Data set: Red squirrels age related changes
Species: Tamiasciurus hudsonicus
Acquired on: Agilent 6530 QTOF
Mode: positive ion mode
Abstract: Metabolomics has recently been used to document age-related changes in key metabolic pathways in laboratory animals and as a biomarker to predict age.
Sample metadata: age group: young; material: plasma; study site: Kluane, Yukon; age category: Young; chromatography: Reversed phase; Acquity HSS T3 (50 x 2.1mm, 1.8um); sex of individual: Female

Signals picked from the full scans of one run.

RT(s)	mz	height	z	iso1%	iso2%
610	304.095	5.0e3	1	14	-
613	525.287	3.7e3	1	32	-
614	89.061	3.6e3	-	-	-
615	107.071	8.0e3	1	6	-
616	207.159	4.4e3	-	-	-
618	304.095	4.6e3	1	23	-
619	195.102	2.6e3	-	-	-
621	194.118	2.6e3	-	-	-
621	143.993	2.1e3	-	-	-
624	207.159	6.2e3	1	14	-
624	131.107	2.6e3	-	-	-
626	149.003	3.0e3	-	-	-
632	131.107	2.7e3	-	-	-
633	207.159	5.0e3	-	-	-
634	131.063	2.1e3	-	-	-
635	262.069	2.3e3	-	-	-
637	149.036	4.3e3	-	-	-
637	203.046	3.6e3	1	12	-
643	227.046	3.5e3	-	-	-
643	153.069	2.3e3	-	-	-
644	153.066	2.8e3	-	-	-
644	126.088	2.4e3	-	-	-
648	569.314	2.8e3	-	-	-
649	233.080	4.6e3	1	19	-
649	227.125	2.2e3	-	-	-
650	179.105	9.2e3	1	11	-
650	83.050	3.9e3	-	-	-
650	171.149	3.9e3	-	-	-
650	184.994	3.5e3	-	-	-
652	337.127	5.1e3	1	18	-
652	247.095	7.7e3	-	-	-
652	315.145	4.8e3	1	20	-
654	184.995	3.0e3	-	-	-
657	211.095	1.1e4	1	13	-
657	171.102	4.9e3	1	13	15
660	126.087	2.4e3	-	-	-
666	126.088	2.5e3	-	-	-
668	201.112	9.2e3	1	13	-
668	224.104	3.4e3	-	-	-
669	218.140	4.0e3	-	-	-
671	169.087	3.1e3	-	-	-
672	209.082	4.0e3	-	-	-
674	237.111	4.0e3	-	-	-
675	155.107	2.7e3	-	-	-
676	195.100	4.3e3	-	-	-
677	227.126	4.9e3	-	-	-
678	253.110	3.3e3	-	-	-
679	195.094	4.1e3	-	-	-
679	218.051	2.3e3	-	-	-
679	163.040	8.8e3	-	-	-
680	126.087	2.6e3	-	-	-
682	194.118	2.8e3	-	-	-
690	229.141	5.1e3	1	13	-
690	168.984	2.1e3	-	-	-
691	126.086	2.4e3	-	-	-
694	235.131	2.3e3	-	-	-
700	231.171	2.4e3	-	-	-
701	126.979	5.9e3	-	-	-
712	191.084	9.4e3	1	14	-
712	131.064	2.8e3	-	-	-
712	213.066	5.8e3	1	14	-
713	184.992	4.2e3	-	-	-
714	143.991	2.4e3	-	-	-
718	308.067	2.8e3	1	22	-
723	143.960	4.6e3	-	-	-
725	207.100	2.2e3	-	-	-
728	143.994	2.2e3	-	-	-
734	339.144	2.1e3	-	-	-
735	209.115	4.0e3	1	19	-
737	143.959	4.7e3	-	-	-
737	167.070	2.8e3	-	-	-
737	301.120	2.8e3	1	16	-
737	333.149	2.1e3	-	-	-
738	151.076	8.5e3	1	14	-
740	184.992	4.5e3	-	-	-
744	143.962	4.7e3	-	-	-
746	319.117	5.1e3	-	-	-
748	195.101	6.9e3	1	14	-
748	155.108	4.2e3	1	16	-
752	223.110	2.4e3	-	-	-
755	143.032	2.2e3	-	-	-
755	186.986	2.1e3	-	-	-
759	143.993	2.3e3	-	-	-
762	140.991	2.1e3	-	-	-
764	129.979	2.3e3	-	-	-
766	269.137	2.5e3	1	16	-
770	203.092	2.4e3	-	-	-
770	277.129	5.0e3	-	-	-
772	215.105	3.4e3	1	15	-
775	295.105	2.7e3	-	-	-
777	171.138	4.1e3	1	14	-
779	157.122	4.2e3	-	-	-
780	168.983	2.4e3	-	-	-
780	139.112	2.7e3	1	16	-
781	197.115	3.1e3	-	-	-
784	211.131	3.7e3	-	-	-
793	140.993	2.2e3	-	-	-
798	277.140	2.1e3	-	-	-
799	169.122	3.2e3	1	15	-
805	123.004	2.4e3	-	-	-
806	253.110	2.5e3	-	-	-
808	341.158	2.1e3	-	-	-
809	143.960	5.5e3	-	-	-
810	129.985	2.3e3	-	-	-
811	97.970	5.5e3	-	-	-
813	299.183	2.3e3	-	-	-
817	184.990	4.9e3	-	-	-
819	209.116	2.5e3	-	-	-
822	214.089	8.4e3	-	-	-
822	195.102	6.5e3	-	-	-
822	236.071	1.2e4	-	-	-
823	253.067	5.4e3	1	19	-
823	289.051	5.2e3	1	24	48
823	262.070	3.0e3	-	-	-
823	268.042	3.0e3	-	-	-
824	97.990	1.1e4	1	6	-
824	357.129	1.0e4	1	23	-
824	235.028	9.8e3	-	-	-
824	189.023	9.1e3	-	-	-
824	396.090	9.0e3	1	25	-
824	276.055	8.3e3	-	-	-
824	245.084	7.3e3	2	28	-
824	139.019	7.0e3	-	-	-
824	386.082	4.6e3	-	-	-
824	271.077	3.8e3	-	-	-
824	504.124	3.5e3	1	47	-
824	355.136	3.1e3	-	-	-
824	364.140	2.7e3	-	-	-
824	361.078	2.7e3	-	-	-
824	107.085	2.5e3	-	-	-
824	489.161	7.4e3	1	33	-
824	355.063	6.2e3	1	21	-
824	395.084	5.1e3	-	-	-
824	354.057	4.8e3	-	-	-
824	195.040	4.3e3	-	-	-
824	165.091	3.8e3	1	16	-
824	248.047	3.6e3	-	-	-
824	371.121	3.3e3	-	-	-
824	475.171	2.9e3	1	35	-
824	320.119	2.6e3	-	-	-
825	136.043	8.8e3	-	-	-
825	287.049	8.6e3	1	21	-
825	173.056	3.2e3	-	-	-
825	227.068	3.1e3	1	16	-
825	225.073	3.1e3	-	-	-
825	209.117	2.9e3	-	-	-
825	261.052	2.8e3	-	-	-
825	398.117	2.1e3	1	39	-
825	239.084	2.1e3	1	24	-
826	180.102	4.1e3	-	-	-
827	315.178	2.6e3	1	24	-
831	209.118	3.0e3	-	-	-
837	143.996	2.6e3	-	-	-
838	158.007	3.5e3	-	-	-
842	385.199	1.1e4	1	25	-
843	209.117	3.3e3	-	-	-
845	212.135	5.1e3	-	-	-
845	185.152	2.4e3	-	-	-
845	153.127	2.1e3	-	-	-
845	139.112	5.4e3	-	-	-
847	188.201	2.4e3	-	-	-
847	185.154	2.3e3	-	-	-
848	139.965	3.1e3	-	-	-
848	299.183	2.1e3	-	-	-
850	265.143	2.7e3	-	-	-
852	194.116	2.6e3	-	-	-
852	194.082	2.6e3	-	-	-
852	142.066	2.1e3	-	-	-
853	149.003	3.0e3	-	-	-
854	143.960	6.0e3	-	-	-
857	140.994	2.3e3	-	-	-
858	193.123	3.0e3	-	-	-
859	186.986	2.3e3	-	-	-
859	209.116	2.3e3	-	-	-
861	252.158	2.1e3	-	-	-
862	193.122	2.8e3	-	-	-
862	179.106	2.6e3	-	-	-
866	129.982	2.3e3	-	-	-
870	283.152	2.1e3	-	-	-
872	261.111	7.0e3	-	-	-
872	315.178	2.5e3	1	27	-
876	213.147	5.5e3	-	-	-
876	349.201	2.7e3	1	26	-
876	186.987	2.1e3	-	-	-
877	267.156	2.2e3	-	-	-
878	113.061	4.7e3	1	17	-
879	129.982	2.2e3	-	-	-
880	214.181	3.4e3	1	24	-
880	268.189	3.0e3	-	-	-
881	143.962	5.7e3	-	-	-
881	236.162	2.5e3	-	-	-
884	261.111	9.9e3	-	-	-
884	199.179	2.1e3	-	-	-
886	143.991	2.5e3	-	-	-
888	59.050	4.5e3	-	-	-
889	113.060	4.1e3	-	-	-
889	245.080	5.1e3	1	17	-
889	149.018	4.0e3	-	-	-
889	223.100	2.4e3	-	-	-
889	273.043	2.1e3	-	-	-
